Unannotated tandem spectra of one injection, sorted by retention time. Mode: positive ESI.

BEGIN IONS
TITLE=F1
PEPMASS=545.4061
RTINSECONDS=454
318.2079 1
487.3638 1
503.3299 1
543.3915 2
545.4067 100
END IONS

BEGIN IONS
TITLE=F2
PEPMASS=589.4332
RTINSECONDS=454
409.3500 1
531.3939 1
547.3557 1
587.4166 2
589.4337 100
END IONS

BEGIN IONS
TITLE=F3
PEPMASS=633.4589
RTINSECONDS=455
591.3832 2
631.4428 3
633.4598 100
END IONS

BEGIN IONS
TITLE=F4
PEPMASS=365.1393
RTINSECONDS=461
177.0138 12
362.2378 13
362.7365 10
363.2437 9
365.1385 100
END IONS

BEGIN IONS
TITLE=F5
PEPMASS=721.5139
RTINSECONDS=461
719.4767 1
721.5135 100
END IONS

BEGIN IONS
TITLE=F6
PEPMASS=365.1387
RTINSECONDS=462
98.9756 10
131.0837 7
245.0720 8
303.1813 7
365.1392 100
END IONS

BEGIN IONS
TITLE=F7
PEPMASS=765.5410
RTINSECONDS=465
762.5136 1
763.5113 1
765.5395 100
END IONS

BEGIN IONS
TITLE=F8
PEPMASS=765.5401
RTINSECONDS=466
355.2850 1
762.4594 1
762.5110 1
763.4783 1
765.5405 100
END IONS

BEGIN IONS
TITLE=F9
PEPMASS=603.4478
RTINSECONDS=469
365.1364 1
366.1412 1
505.3541 2
506.3600 1
561.3704 1
600.4168 1
601.3775 3
601.4282 4
601.8892 1
603.4478 100
END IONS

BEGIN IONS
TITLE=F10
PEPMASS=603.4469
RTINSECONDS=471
365.1414 2
366.1442 1
505.3539 1
561.3688 1
563.3284 1
567.2806 1
600.4250 2
601.4306 4
603.4483 100
END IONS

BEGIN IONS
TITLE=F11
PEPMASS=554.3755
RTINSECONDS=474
133.0865 3
217.1055 1
441.3217 1
447.2948 1
537.4432 1
551.3813 11
551.8574 2
552.3726 3
552.8639 1
554.3760 100
END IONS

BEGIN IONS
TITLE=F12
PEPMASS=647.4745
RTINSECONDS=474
95.0870 1
195.1004 2
333.2129 2
337.1057 42
338.1095 5
365.1436 3
644.3753 2
644.4477 8
645.4030 10
645.4462 14
647.4712 100
END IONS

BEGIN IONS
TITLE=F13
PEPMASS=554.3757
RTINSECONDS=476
89.0577 2
133.0848 3
177.1121 2
245.0717 2
261.1463 2
263.0844 2
411.3590 2
511.3725 2
551.3849 28
551.8669 2
552.3138 2
552.3828 6
554.3776 100
END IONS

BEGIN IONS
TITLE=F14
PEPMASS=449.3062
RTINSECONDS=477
89.0620 1
95.0866 2
124.1195 1
133.0973 1
187.1495 1
195.1154 1
331.2171 2
349.2242 1
446.2982 1
447.3070 11
449.3058 100
END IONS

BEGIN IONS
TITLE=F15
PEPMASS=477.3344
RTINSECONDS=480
89.0601 2
163.1158 2
251.0492 24
252.0501 3
273.2611 2
307.1114 29
308.1187 5
363.1273 2
363.1760 26
364.1784 5
403.2760 2
411.3671 2
415.3512 2
419.2392 2
423.2076 2
474.3084 2
474.3330 3
475.3120 12
477.3372 100
END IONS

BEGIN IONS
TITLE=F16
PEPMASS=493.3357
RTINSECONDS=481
89.0619 3
109.1021 2
133.0874 2
211.0940 2
240.9180 2
283.1777 2
307.1068 2
363.1767 3
439.1967 5
441.2180 5
449.3043 10
449.3491 4
450.3077 7
490.3260 4
491.3376 46
493.3324 100
END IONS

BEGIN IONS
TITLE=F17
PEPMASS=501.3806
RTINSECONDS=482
337.1639 1
498.2864 1
499.3622 1
501.3795 100
END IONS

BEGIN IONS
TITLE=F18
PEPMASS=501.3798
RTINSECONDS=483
499.3533 1
501.3799 100
END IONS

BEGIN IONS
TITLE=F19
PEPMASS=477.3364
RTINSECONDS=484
147.1177 2
251.0479 21
252.0527 3
307.1114 25
308.1183 4
363.1741 24
364.1772 4
413.3499 2
419.2415 2
474.3147 3
474.3802 3
475.3161 8
477.3368 100
END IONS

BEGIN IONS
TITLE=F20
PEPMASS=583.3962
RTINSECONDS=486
89.0611 1
117.0915 1
133.0854 1
177.1140 1
267.1582 1
449.3156 1
519.2603 1
558.0199 1
559.3326 1
580.3884 4
580.8923 1
581.3868 3
583.3981 100
END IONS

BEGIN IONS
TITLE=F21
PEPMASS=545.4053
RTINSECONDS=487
109.1021 1
337.1085 2
542.3600 1
543.3708 2
545.4055 100
END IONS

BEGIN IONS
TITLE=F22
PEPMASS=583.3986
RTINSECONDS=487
227.1282 1
267.1585 1
483.3773 1
505.3494 1
547.3688 1
580.3829 3
581.3854 4
583.3970 100
END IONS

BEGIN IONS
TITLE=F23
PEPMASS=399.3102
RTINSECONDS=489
95.0832 3
267.0546 4
397.2930 25
399.3106 100
END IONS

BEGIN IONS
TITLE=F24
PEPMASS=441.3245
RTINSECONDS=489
95.0853 4
121.1019 4
135.1174 5
173.0959 5
203.1805 6
423.3256 6
424.3388 4
439.3237 6
441.3232 100
END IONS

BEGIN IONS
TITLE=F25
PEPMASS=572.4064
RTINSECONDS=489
117.0917 6
133.0877 5
261.0659 5
261.1160 13
337.1052 18
365.1340 8
366.1428 5
389.2525 5
441.3246 5
447.2920 5
460.8126 4
505.3322 9
523.3198 7
563.3831 5
569.4042 100
569.8759 11
570.4094 48
END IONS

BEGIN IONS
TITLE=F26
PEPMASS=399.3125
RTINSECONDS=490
149.0641 4
379.3204 5
397.2939 34
397.3345 9
399.3106 100
END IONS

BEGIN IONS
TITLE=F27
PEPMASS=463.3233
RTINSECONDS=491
107.0877 4
293.1356 5
425.3466 4
460.3103 4
460.3469 5
461.3266 100
463.3219 99
END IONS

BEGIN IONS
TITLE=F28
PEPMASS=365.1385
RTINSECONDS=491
157.0987 6
245.0715 6
365.1375 100
END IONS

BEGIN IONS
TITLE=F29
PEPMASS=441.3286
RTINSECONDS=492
95.0868 8
119.0849 5
285.1838 7
340.2780 6
341.2914 5
342.2839 6
342.8867 5
423.3314 21
424.3337 8
439.3309 7
441.3221 100
END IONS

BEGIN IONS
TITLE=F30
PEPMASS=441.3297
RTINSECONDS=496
109.0660 31
109.1006 71
119.0840 75
137.1332 31
157.1023 37
187.1476 38
201.1632 34
259.0392 30
423.3265 100
439.3174 56
END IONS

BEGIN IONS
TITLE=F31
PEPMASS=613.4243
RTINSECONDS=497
155.1001 2
269.1422 3
293.2109 2
305.1571 2
315.1028 4
317.1706 4
337.1122 2
609.9142 3
610.3392 2
610.4140 5
611.3957 9
613.4296 100
END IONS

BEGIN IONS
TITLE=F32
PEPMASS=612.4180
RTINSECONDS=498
149.1343 1
215.1278 1
259.0393 1
269.1378 1
315.0988 1
317.1739 3
399.2173 1
425.3481 1
561.2603 1
608.9056 1
609.3520 2
609.4136 10
609.9139 4
610.4086 4
610.9174 1
612.4188 100
END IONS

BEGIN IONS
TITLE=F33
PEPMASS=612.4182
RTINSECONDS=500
109.1018 1
179.0703 1
269.1339 1
315.1014 1
317.1750 2
389.1808 1
418.2371 1
609.4158 5
609.9133 2
610.3488 1
610.3964 2
610.4419 2
612.4193 100
END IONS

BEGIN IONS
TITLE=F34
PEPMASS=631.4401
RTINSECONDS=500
288.9205 2
319.2264 3
321.2381 3
335.2203 3
589.3516 5
590.3470 2
628.3560 2
628.4518 4
628.9236 2
629.4186 15
629.4582 24
631.4425 100
END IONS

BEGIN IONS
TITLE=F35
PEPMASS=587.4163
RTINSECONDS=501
171.0294 1
261.1343 2
331.1688 1
397.2238 2
411.3605 4
505.2913 2
517.2892 1
519.2594 1
533.2531 1
535.3000 2
558.0211 3
584.3966 2
584.4225 3
585.3845 6
585.4347 17
587.4149 100
END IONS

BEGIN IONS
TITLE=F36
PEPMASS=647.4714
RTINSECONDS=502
250.1190 3
281.1414 3
337.1062 51
338.1071 4
612.4219 5
612.9166 5
613.4278 2
644.3835 2
644.4743 4
645.4442 9
647.4746 100
END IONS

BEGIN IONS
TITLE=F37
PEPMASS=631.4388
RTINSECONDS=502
137.1327 1
158.9635 2
226.9504 1
319.2244 2
331.2184 1
333.1744 1
335.2299 2
359.2235 1
365.1443 1
505.3034 1
589.3522 4
615.4532 1
628.3320 1
628.4101 7
628.9159 4
629.1566 1
629.3583 2
629.4555 14
631.4418 100
END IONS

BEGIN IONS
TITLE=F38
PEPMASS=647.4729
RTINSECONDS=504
250.1174 3
281.1374 2
337.1057 43
338.1124 3
349.1975 2
505.3010 2
612.4227 5
612.9203 3
613.4174 1
644.4360 4
645.4274 7
647.4737 100
END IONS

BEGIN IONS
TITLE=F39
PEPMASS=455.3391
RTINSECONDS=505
147.1159 2
213.1661 3
435.3304 3
437.3430 8
452.3256 7
453.3503 10
455.3379 100
END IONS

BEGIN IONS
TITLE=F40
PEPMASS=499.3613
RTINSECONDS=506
90.9772 2
322.8683 2
496.3678 2
497.2787 4
497.3775 7
499.3625 100
END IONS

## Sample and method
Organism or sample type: Homo sapiens
Mass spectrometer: impact
Extract: methanol-water (1:1)
Material: feces
Method: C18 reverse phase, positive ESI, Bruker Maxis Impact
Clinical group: type 1 diabetes
Study: SEED Grants - - Fecal
